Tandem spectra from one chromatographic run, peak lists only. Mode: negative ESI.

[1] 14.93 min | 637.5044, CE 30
# Ion m/z,Rel. Int.
99.7150,737
181.5317,999
184.8141,845
446.8341,799

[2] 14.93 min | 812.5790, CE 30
# Ion m/z,Rel. Int.
95.9071,26
255.2323,32
269.2492,319
281.2485,925
282.2524,49
295.2654,42
307.2642,999
308.2677,77
403.2620,123
466.2936,29
504.3040,48
522.3254,37
730.5335,251
731.5458,60
812.5882,218

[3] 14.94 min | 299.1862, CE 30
# Ion m/z,Rel. Int.
59.0138,824
87.0089,675
217.0050,455
268.0303,349
299.1886,999

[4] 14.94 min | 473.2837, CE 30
# Ion m/z,Rel. Int.
59.0138,404
87.0090,87
167.9200,72
473.2830,999

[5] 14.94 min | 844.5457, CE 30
# Ion m/z,Rel. Int.
267.2341,139
281.2466,713
295.2662,444
301.2173,999
478.3352,222
513.1827,132
520.4523,150
582.2614,135
655.5853,197
762.5467,311
770.6183,208

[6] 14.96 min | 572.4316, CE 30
# Ion m/z,Rel. Int.
144.0713,114
258.7120,118
311.2596,122
572.4301,999

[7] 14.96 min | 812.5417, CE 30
# Ion m/z,Rel. Int.
140.0116,35
267.2690,24
269.2480,296
281.2086,34
281.2486,999
282.2537,49
295.2660,34
298.8304,21
307.2641,869
307.3091,39
308.2676,28
403.2618,129
466.2916,34
522.3173,27
606.8714,24
730.5397,211
731.5438,29
780.5605,34

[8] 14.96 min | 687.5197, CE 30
# Ion m/z,Rel. Int.
85.6939,215
88.4349,234
90.8263,230
93.2712,213
145.5338,205
218.3914,226
239.2004,999

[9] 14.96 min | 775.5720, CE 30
# Ion m/z,Rel. Int.
121.0298,28
140.0125,27
281.2486,999
282.2524,65
494.3244,25
512.3358,52

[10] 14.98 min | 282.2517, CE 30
# Ion m/z,Rel. Int.
51.1345,102
51.3282,106
58.7836,103
68.7521,83
82.6743,96
85.0946,100
98.3369,82
143.5565,87
282.2509,999

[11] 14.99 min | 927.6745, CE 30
# Ion m/z,Rel. Int.
134.8395,147
141.0166,999
173.9959,141
247.9946,142
582.7122,178

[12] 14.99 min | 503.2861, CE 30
# Ion m/z,Rel. Int.
59.0138,999
98.1043,328
181.0412,312
339.8914,464
373.8629,354
422.7267,439

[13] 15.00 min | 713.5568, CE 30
# Ion m/z,Rel. Int.
253.2185,26
265.2171,999
267.2321,36
279.2326,250
448.3224,32
466.3322,90

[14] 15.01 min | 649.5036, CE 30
# Ion m/z,Rel. Int.
150.1134,816
160.8594,918
177.9495,800
558.2041,999

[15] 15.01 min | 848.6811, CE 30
# Ion m/z,Rel. Int.
147.8885,27
168.0430,402
169.0473,31
269.2479,76
281.2495,42
295.2656,69
296.2684,94
347.9180,31
628.7466,31
658.6112,39
720.6199,26
773.6204,90
774.6213,999
775.6242,76

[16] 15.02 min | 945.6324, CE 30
# Ion m/z,Rel. Int.
100.9336,999
157.3539,128
158.9751,679
192.3710,122
281.2467,117

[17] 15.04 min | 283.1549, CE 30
# Ion m/z,Rel. Int.
83.0500,999

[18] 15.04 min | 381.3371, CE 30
# Ion m/z,Rel. Int.
68.9063,240
381.3348,999

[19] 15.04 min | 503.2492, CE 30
# Ion m/z,Rel. Int.
59.0139,999
64.2918,267
76.8336,291
97.0658,422
99.0458,312
210.3772,262

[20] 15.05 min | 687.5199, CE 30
# Ion m/z,Rel. Int.
83.7571,915
101.3048,999
133.4776,925
184.4625,908
267.2354,990
351.1106,919

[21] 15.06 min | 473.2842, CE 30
# Ion m/z,Rel. Int.
54.9565,57
59.0138,396
62.0812,57
88.9009,55
251.7620,56
310.7803,56
345.3830,61
461.6909,61
473.2825,999

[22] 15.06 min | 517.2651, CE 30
# Ion m/z,Rel. Int.
58.9142,517
59.0138,999
65.3023,437
71.6630,494
93.4043,441
114.2404,445
147.8628,442
182.3160,540

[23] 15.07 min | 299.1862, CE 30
# Ion m/z,Rel. Int.
57.9918,460
59.0139,999
66.8996,495
87.0088,579
217.0040,521

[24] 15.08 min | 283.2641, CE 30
# Ion m/z,Rel. Int.
81.0340,6
283.2641,999

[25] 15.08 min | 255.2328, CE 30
# Ion m/z,Rel. Int.
87.0084,10
255.2325,999

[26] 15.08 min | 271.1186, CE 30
# Ion m/z,Rel. Int.
99.0451,271
116.9648,218
136.1234,226
183.1036,309
271.1203,999

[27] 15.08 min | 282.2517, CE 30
# Ion m/z,Rel. Int.
61.0954,73
131.0798,82
166.1363,76
282.2523,999

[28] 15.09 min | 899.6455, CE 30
# Ion m/z,Rel. Int.
141.0169,999
173.1306,48
641.6295,51
692.5351,51
743.6011,228
744.6061,61

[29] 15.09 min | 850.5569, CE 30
# Ion m/z,Rel. Int.
168.0429,520
169.0469,52
269.9416,43
274.2776,46
283.2645,364
305.2485,940
306.2529,56
325.3158,47
768.5546,262
775.6339,724
776.6380,999
805.8695,44

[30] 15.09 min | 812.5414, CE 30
# Ion m/z,Rel. Int.
137.0188,74
140.0119,70
247.2214,67
267.2332,243
269.2478,334
281.2487,999
282.2533,80
283.2644,157
295.2650,283
296.2701,117
307.2636,393
308.2675,404
309.2686,76
730.5381,229

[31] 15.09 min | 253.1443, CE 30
# Ion m/z,Rel. Int.
209.1547,999
219.9097,154

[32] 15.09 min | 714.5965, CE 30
# Ion m/z,Rel. Int.
181.8378,95
251.2029,160
253.2179,274
265.2167,999
266.2194,135
267.2338,326
279.2326,424
284.0347,107
544.8054,92

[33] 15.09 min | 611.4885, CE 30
# Ion m/z,Rel. Int.
73.9832,769
131.4057,723
327.2918,999

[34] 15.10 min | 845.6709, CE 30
# Ion m/z,Rel. Int.
168.0434,62
267.2337,41
269.2482,555
269.2808,42
281.2489,155
283.2651,89
295.2643,999
295.3071,41
296.2681,63
297.2809,50
328.7363,28
383.7227,26
494.3260,49
538.1385,28
772.5858,335
773.6066,84

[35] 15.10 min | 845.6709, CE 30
# Ion m/z,Rel. Int.
149.8379,93
223.1920,83
267.2310,88
269.2483,530
281.2505,183
282.2526,108
295.2641,999
772.5850,507

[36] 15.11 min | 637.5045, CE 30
# Ion m/z,Rel. Int.
549.9342,320
561.9262,349
589.5378,999

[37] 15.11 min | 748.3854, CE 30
# Ion m/z,Rel. Int.
112.9861,575
209.8729,492
263.7613,524
269.2503,999
275.1588,593

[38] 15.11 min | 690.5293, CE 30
# Ion m/z,Rel. Int.
91.4028,868
113.0030,861
172.4364,999
309.3124,902
533.9716,995

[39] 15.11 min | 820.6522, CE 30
# Ion m/z,Rel. Int.
109.0737,47
168.0429,231
169.0469,61
241.2166,56
269.2493,306
291.2338,117
297.2804,117
424.4137,51
743.6113,121
744.6069,80
745.6130,249
746.6151,999
747.6167,88

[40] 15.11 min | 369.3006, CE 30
# Ion m/z,Rel. Int.
59.0139,291
67.3132,218
74.3803,176
79.6015,194
90.6050,225
115.5877,212
153.0595,192
183.6843,234
369.3048,999

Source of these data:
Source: Caenorhabditis elegans
MS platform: Thermo Orbitrap ID-X Tribrid
Study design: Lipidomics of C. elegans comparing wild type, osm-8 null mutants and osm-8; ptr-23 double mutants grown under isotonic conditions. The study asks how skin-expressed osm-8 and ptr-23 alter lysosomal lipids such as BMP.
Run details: genotype: wild type; medium: NGM plates with OP50, 51 mM NaCl; method: negative mode lipidomics, C18; material: whole worms (day 1 adults); time: day 1 adult
Data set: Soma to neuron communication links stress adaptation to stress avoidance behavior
